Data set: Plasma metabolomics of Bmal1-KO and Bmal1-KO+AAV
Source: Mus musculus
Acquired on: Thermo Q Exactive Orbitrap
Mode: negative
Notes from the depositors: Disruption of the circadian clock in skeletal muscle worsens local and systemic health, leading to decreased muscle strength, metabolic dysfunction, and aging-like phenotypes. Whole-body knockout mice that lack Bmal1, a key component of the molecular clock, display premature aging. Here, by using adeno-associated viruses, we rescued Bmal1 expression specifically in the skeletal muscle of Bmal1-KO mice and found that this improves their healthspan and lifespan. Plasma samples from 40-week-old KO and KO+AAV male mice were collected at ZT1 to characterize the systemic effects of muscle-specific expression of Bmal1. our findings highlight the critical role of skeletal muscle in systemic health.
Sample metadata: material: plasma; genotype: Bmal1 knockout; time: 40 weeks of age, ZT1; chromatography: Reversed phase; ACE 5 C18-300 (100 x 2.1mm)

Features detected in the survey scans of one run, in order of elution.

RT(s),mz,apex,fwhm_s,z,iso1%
3,132.923,3.7e5,1,-,-
3,99.925,5.6e5,1,1,13
3,340.000,4.3e5,1,1,19
3,113.926,1.7e5,1,-,-
3,157.931,1.1e5,2,-,-
4,465.304,6.3e5,1,1,29
4,203.936,4.8e5,1,-,-
4,207.918,3.9e5,2,-,-
4,129.976,3.5e5,1,-,-
4,854.590,3.4e5,1,-,-
4,852.575,3.3e5,1,1,55
4,178.815,3.3e5,1,-,-
4,830.589,3.1e5,1,1,47
4,572.132,2.6e5,1,-,-
4,163.929,2.3e5,2,-,-
4,579.389,2.1e5,1,-,-
4,176.817,2.0e5,1,-,-
4,173.118,1.7e5,1,-,-
4,184.916,1.6e5,1,-,-
4,159.947,1.4e5,1,-,-
4,269.131,1.4e5,1,-,-
4,157.087,1.2e5,3,-,-
4,290.853,1.2e5,1,-,-
4,800.545,1.2e5,1,-,-
4,131.071,1.1e5,1,-,-
4,224.909,1.0e5,1,-,-
4,143.071,1.0e5,5,-,-
4,159.887,9.8e4,1,-,-
4,136.863,7.7e5,1,-,-
4,180.973,4.3e5,32,1,5
4,213.056,3.9e5,1,-,-
4,305.082,3.5e5,1,-,-
4,137.024,3.1e5,1,-,-
4,248.960,1.6e5,1,-,-
4,194.924,1.6e5,2,-,-
4,90.933,1.2e5,2,-,-
4,170.871,7.0e5,1,-,-
4,126.881,5.4e5,1,-,-
4,207.931,5.0e5,2,-,-
4,172.868,4.4e5,1,-,-
4,138.907,4.2e5,2,-,-
4,187.942,4.0e5,2,-,-
4,326.903,3.3e5,2,1,7
4,160.842,2.9e5,1,-,-
4,128.878,2.9e5,1,-,-
4,162.839,2.7e5,1,-,-
4,148.918,2.3e5,2,-,-
4,179.936,2.2e5,2,-,-
4,197.889,1.8e5,1,-,-
4,394.890,1.6e5,1,-,-
4,98.906,1.3e5,1,-,-
4,299.919,1.1e5,2,-,-
4,96.960,1.0e5,1,-,-
4,100.904,9.8e4,1,-,-
4,92.919,9.6e4,2,-,-
4,178.904,9.4e4,1,-,-
4,172.958,9.3e4,1,-,-
4,240.911,8.4e5,2,-,-
4,188.933,8.3e5,2,-,-
4,231.931,8.1e5,2,1,10
4,262.858,7.5e5,1,-,-
4,408.788,4.4e5,1,-,-
4,306.868,4.3e5,1,1,20
4,145.942,3.7e5,2,-,-
4,189.931,3.6e5,2,-,-
4,321.872,3.4e5,1,1,15
4,396.788,2.7e5,1,-,-
4,280.868,2.7e5,1,-,-
4,554.718,2.6e5,1,-,-
4,291.083,2.5e5,3,-,-
4,334.863,2.5e5,1,-,-
4,476.776,2.4e5,1,-,-
4,147.939,2.4e5,1,-,-
4,335.862,2.3e5,1,-,-
4,100.004,2.1e5,13,-,-
4,376.851,2.1e5,1,-,-
4,298.835,1.9e5,1,-,-
4,326.829,1.9e5,1,-,-
4,264.873,1.9e5,1,-,-
4,307.853,1.6e5,1,-,-
4,472.833,1.5e5,1,-,-
4,482.789,1.5e5,1,-,-
4,424.783,1.4e5,1,-,-
4,194.905,1.4e5,2,-,-
4,88.003,1.3e5,1,-,-
4,72.992,1.3e5,3,-,-
4,100.953,1.2e5,1,-,-
4,404.845,1.2e5,1,-,-
4,103.920,1.2e5,2,-,-
4,316.870,1.1e5,2,1,24
4,312.859,9.8e4,1,-,-
5,152.978,2.6e5,2,-,-
5,340.835,2.3e5,1,-,-
5,320.886,1.9e5,2,1,7
5,188.913,1.5e5,1,-,-
5,212.916,1.5e5,2,-,-
5,386.840,1.4e5,1,-,-
5,362.875,1.2e5,3,1,29
5,235.926,9.3e4,35,-,-
5,121.029,9.0e5,9,1,7
5,115.040,2.4e5,16,-,-
5,129.056,1.9e5,14,1,8
5,101.024,3.7e5,16,1,5
5,186.934,2.0e5,2,-,-
5,173.926,1.4e5,2,-,-
7,207.051,5.5e5,26,-,-
7,113.024,1.2e5,32,1,7
8,99.008,1.3e5,17,-,-
8,171.020,9.4e4,11,1,11
11,103.040,1.3e5,36,-,-
14,96.960,1.2e5,32,-,-
14,200.965,1.5e5,32,-,-
18,96.969,1.4e5,35,-,-
19,75.008,1.7e5,35,-,-
21,198.936,1.6e5,34,-,-
25,248.960,1.5e5,30,-,-
27,87.008,3.4e5,36,1,4
27,102.956,1.5e5,30,-,-
34,157.012,2.9e5,29,1,5
36,160.842,2.1e5,1,-,-
36,162.839,2.0e5,1,-,-
36,170.871,1.7e5,2,-,-
36,126.881,1.4e5,2,-,-
36,172.868,1.1e5,2,-,-
37,200.952,1.3e5,3,1,19
37,116.986,1.2e5,3,-,-
37,290.947,1.0e5,2,1,24
37,218.982,1.8e5,3,-,-
37,278.907,2.0e5,3,1,19
37,322.941,1.7e5,3,1,36
37,166.924,1.2e5,4,-,-
37,176.952,1.0e5,3,-,-
37,292.928,9.4e4,3,1,23
38,164.927,3.7e5,4,-,-
38,264.926,1.3e5,3,1,22
38,70.998,9.4e4,2,1,10
38,418.894,7.4e5,2,1,20
38,148.949,4.1e5,4,1,15
38,386.939,3.4e5,2,-,-
38,262.929,2.2e5,3,-,-
38,156.963,2.2e5,3,1,14
38,388.937,1.6e5,2,1,36
38,203.004,1.2e5,4,1,18
38,516.896,1.1e5,2,1,54
38,548.851,9.9e4,2,1,30
38,244.963,4.1e5,3,1,25
38,178.949,3.5e5,4,-,-
38,434.871,2.2e5,2,1,10
38,532.874,1.6e5,2,1,35
38,387.940,1.5e5,2,-,-
38,178.977,4.4e5,3,-,-
38,470.903,2.9e5,3,1,35
38,486.881,2.7e5,3,1,19
38,306.926,1.5e5,3,-,-
38,172.940,9.9e4,4,-,-
38,372.900,4.4e5,2,-,-
38,340.946,4.4e5,2,1,27
38,554.867,1.6e5,1,1,26
38,206.972,1.5e5,3,-,-
39,424.911,8.3e5,1,1,20
39,408.933,4.8e5,1,1,35
39,440.888,3.8e5,1,-,-
39,622.855,1.2e5,1,-,-
39,216.938,1.1e5,1,-,-
39,492.898,4.8e5,1,1,24
39,560.885,3.7e5,1,1,24
39,476.920,2.9e5,1,-,-
39,628.872,2.8e5,1,-,-
39,508.875,2.5e5,1,-,-
39,544.908,2.3e5,1,-,-
39,576.862,2.2e5,1,-,-
39,644.849,1.7e5,1,-,-
39,612.895,1.7e5,1,-,-
39,712.836,1.4e5,1,-,-
39,478.920,1.0e5,1,-,-
39,352.912,9.4e4,1,-,-
39,110.970,4.2e5,2,-,-
39,157.011,2.6e5,4,-,-
39,394.891,2.1e5,3,-,-
39,238.931,2.0e5,2,-,-
39,696.860,1.6e5,1,-,-
39,764.846,1.1e5,1,-,-
39,100.985,1.0e5,2,-,-
39,104.954,1.0e5,1,-,-
39,566.902,7.2e5,1,1,29
39,650.866,7.2e5,2,1,15
39,634.889,5.5e5,1,1,23
39,718.854,5.1e5,1,1,19
39,786.841,3.3e5,2,1,17
39,702.877,3.2e5,1,1,25
39,530.866,2.8e5,3,-,-
39,854.828,2.4e5,1,1,26
39,666.841,2.2e5,2,1,18
39,312.943,2.1e5,1,-,-
39,462.879,2.1e5,2,-,-
39,922.815,1.8e5,1,-,-
39,770.865,1.7e5,1,-,-
39,306.919,1.5e5,1,-,-
39,838.853,1.2e5,1,-,-
39,721.864,1.2e5,1,-,-
